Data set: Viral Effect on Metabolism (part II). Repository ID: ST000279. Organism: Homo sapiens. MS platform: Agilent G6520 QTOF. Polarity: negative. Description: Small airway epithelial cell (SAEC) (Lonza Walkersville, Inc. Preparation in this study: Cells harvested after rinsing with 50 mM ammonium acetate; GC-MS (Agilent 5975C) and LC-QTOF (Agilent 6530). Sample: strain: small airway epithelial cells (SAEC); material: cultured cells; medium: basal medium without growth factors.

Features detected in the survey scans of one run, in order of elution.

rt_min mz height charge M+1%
29.02 261.125 1.1e3 - -
29.02 137.027 9.9e2 - -
29.02 419.234 9.3e2 - -
29.02 706.994 9.1e2 - -
29.02 807.988 8.9e2 - -
29.02 1016.996 8.5e2 - -
29.02 285.269 7.9e2 - -
29.02 125.007 7.5e2 - -
29.04 365.106 7.5e2 - -
29.04 592.326 7.5e2 - -
29.07 344.989 1.2e3 - -
29.07 475.303 1.1e3 - -
29.07 345.086 9.2e2 - -
29.09 215.036 1.1e3 - -
29.09 269.249 9.2e2 - -
29.09 446.278 7.9e2 - -
29.09 224.165 7.4e2 - -
29.11 418.250 9.8e2 - -
29.11 196.993 9.2e2 - -
29.11 263.100 8.2e2 - -
29.11 476.320 7.7e2 - -
29.12 794.949 8.1e2 - -
29.12 361.187 7.8e2 - -
29.16 286.101 1.4e3 - -
29.16 344.991 1.4e3 - -
29.16 248.047 1.2e3 - -
29.16 365.111 9.1e2 - -
29.17 463.293 1.1e3 - -
29.17 365.249 1.0e3 - -
29.19 183.007 8.7e2 - -
29.21 461.291 1.2e3 - -
29.21 391.242 1.1e3 - -
29.22 419.245 7.8e2 - -
29.24 327.015 1.5e3 - -
29.24 365.253 9.4e2 - -
29.24 365.107 9.4e2 - -
29.24 254.024 7.6e2 - -
29.27 196.997 1.1e3 - -
29.29 473.286 1.1e3 - -
29.29 402.994 7.8e2 - -
29.29 592.330 7.7e2 - -
29.31 345.091 7.9e2 - -
29.32 156.951 1.5e3 - -
29.32 194.058 7.9e2 - -
29.32 272.880 7.4e2 - -
29.34 351.093 1.4e3 - -
29.36 365.259 1.2e3 - -
29.37 183.005 1.2e3 - -
29.37 248.045 1.1e3 - -
29.37 135.971 1.1e3 - -
29.39 215.035 1.3e3 - -
29.39 271.022 1.1e3 - -
29.39 396.863 8.7e2 - -
29.39 294.986 8.6e2 - -
29.39 236.172 7.9e2 - -
29.41 304.168 1.1e3 - -
29.41 460.294 7.4e2 - -
29.42 582.367 9.8e2 - -
29.42 254.139 9.0e2 - -
29.44 341.032 1.2e3 - -
29.44 435.276 9.0e2 - -
29.44 114.927 8.2e2 - -
29.46 194.936 1.5e3 - -
29.46 196.906 7.8e2 - -
29.47 156.948 1.6e3 - -
29.47 463.290 9.7e2 - -
29.47 211.067 9.6e2 - -
29.47 339.198 7.7e2 - -
29.49 225.079 1.3e3 - -
29.49 286.101 1.2e3 - -
29.49 414.252 1.2e3 - -
29.52 194.981 9.1e2 - -
29.52 383.123 8.0e2 - -
29.54 844.946 9.6e2 - -
29.56 291.100 1.0e3 - -
29.56 608.382 8.7e2 - -
29.56 293.177 7.7e2 - -
29.57 334.144 9.8e2 - -
29.57 354.853 7.7e2 - -
29.57 391.235 7.6e2 - -
29.57 337.895 7.5e2 - -
29.59 255.025 1.2e3 - -
29.59 116.073 1.1e3 - -
29.59 215.037 9.6e2 - -
29.59 755.457 8.4e2 - -
29.61 434.290 1.4e3 - -
29.61 156.950 1.3e3 - -
29.61 448.268 1.1e3 - -
29.61 459.305 1.1e3 - -
29.61 475.300 8.4e2 - -
29.62 261.126 9.2e2 - -
29.66 383.116 9.7e2 - -
29.66 286.045 8.8e2 - -
29.66 287.104 7.5e2 - -
29.67 318.148 1.2e3 1 35
29.71 365.255 1.1e3 - -
29.71 304.170 8.8e2 - -
29.72 234.048 8.8e2 - -
29.72 196.995 8.7e2 - -
29.74 361.192 8.5e2 - -
29.74 125.008 7.9e2 - -
29.76 473.283 9.9e2 - -
29.76 347.010 8.3e2 - -
29.77 263.101 9.3e2 - -
29.77 345.090 8.5e2 - -
29.79 310.902 1.4e3 - -
29.79 530.964 9.4e2 - -
29.82 194.935 1.2e3 - -
29.82 969.005 9.4e2 - -
29.84 233.926 1.1e3 - -
29.84 138.018 7.7e2 - -
29.84 287.908 7.5e2 - -
29.86 366.052 8.4e2 - -
29.87 311.169 1.3e3 - -
29.87 156.949 1.3e3 - -
29.87 434.293 1.2e3 - -
29.87 377.188 8.1e2 - -
29.89 214.913 1.0e3 - -
29.89 755.455 8.1e2 1 48
29.91 449.286 1.1e3 - -
29.91 448.262 1.0e3 - -
29.91 213.185 7.7e2 - -
29.92 194.937 1.6e3 - -
29.92 194.905 1.6e3 - -
29.92 248.050 1.4e3 - -
29.92 116.997 7.8e2 - -
29.94 286.104 1.4e3 - -
29.96 473.286 9.6e2 - -
29.96 185.154 8.2e2 - -
29.96 580.961 7.7e2 - -
29.99 582.364 9.0e2 - -
29.99 435.275 8.7e2 - -
29.99 391.241 8.4e2 - -
30.01 196.996 1.1e3 - -
30.02 365.256 1.1e3 - -
30.02 248.046 1.1e3 - -
30.04 275.219 1.0e3 - -
30.04 129.091 9.9e2 - -
30.06 191.022 1.5e3 - -
30.06 459.309 1.2e3 - -
30.06 117.001 7.6e2 - -
30.07 352.855 9.1e2 - -
30.07 293.176 8.8e2 - -
30.11 269.246 1.1e3 - -
30.11 236.176 7.6e2 - -
30.12 262.074 1.2e3 - -
30.12 234.047 8.2e2 - -
30.12 192.904 7.8e2 - -
30.14 391.234 8.2e2 - -
30.16 365.264 1.2e3 - -
30.16 352.035 9.8e2 - -
30.16 215.038 9.7e2 - -
30.16 984.997 7.7e2 - -
30.17 180.994 1.6e3 - -
30.19 194.936 1.3e3 - -
30.21 297.152 1.1e3 - -
30.21 234.923 1.1e3 - -
30.24 249.974 7.5e2 - -
30.26 430.973 1.5e3 - -
30.26 448.266 9.3e2 - -
30.29 351.095 1.3e3 - -
30.29 271.021 1.1e3 - -
30.29 391.241 8.0e2 - -
30.31 205.054 1.6e3 - -
30.31 291.103 1.2e3 - -
30.31 297.029 8.5e2 - -
30.32 494.968 1.5e3 - -
30.32 255.027 1.2e3 - -
30.32 196.996 9.4e2 - -
30.32 461.292 9.1e2 - -
30.34 225.079 1.4e3 - -
30.36 448.259 1.1e3 - -
30.36 263.099 8.6e2 - -
30.37 194.927 1.3e3 - -
30.37 310.900 1.1e3 - -
30.37 194.985 8.2e2 - -
30.37 254.022 7.7e2 - -
30.39 286.101 1.3e3 - -
30.39 286.048 8.7e2 - -
30.41 288.909 1.5e3 - -
30.41 418.253 1.1e3 - -
30.41 475.299 9.9e2 - -
30.41 605.997 9.3e2 - -
30.41 261.126 8.7e2 - -
30.41 138.019 8.2e2 - -
30.42 248.056 1.0e3 - -
30.44 473.290 8.6e2 - -
30.46 215.038 1.1e3 - -
30.46 266.152 8.2e2 - -
30.46 361.191 7.4e2 - -
30.47 248.049 1.2e3 - -
30.47 352.039 9.7e2 - -
30.47 419.236 8.5e2 - -
30.49 581.370 1.5e3 - -
30.49 194.935 1.5e3 - -
30.49 341.029 1.3e3 - -
30.49 288.912 1.3e3 - -
30.49 196.995 1.1e3 - -
30.49 352.857 9.4e2 - -
30.49 236.175 8.9e2 - -
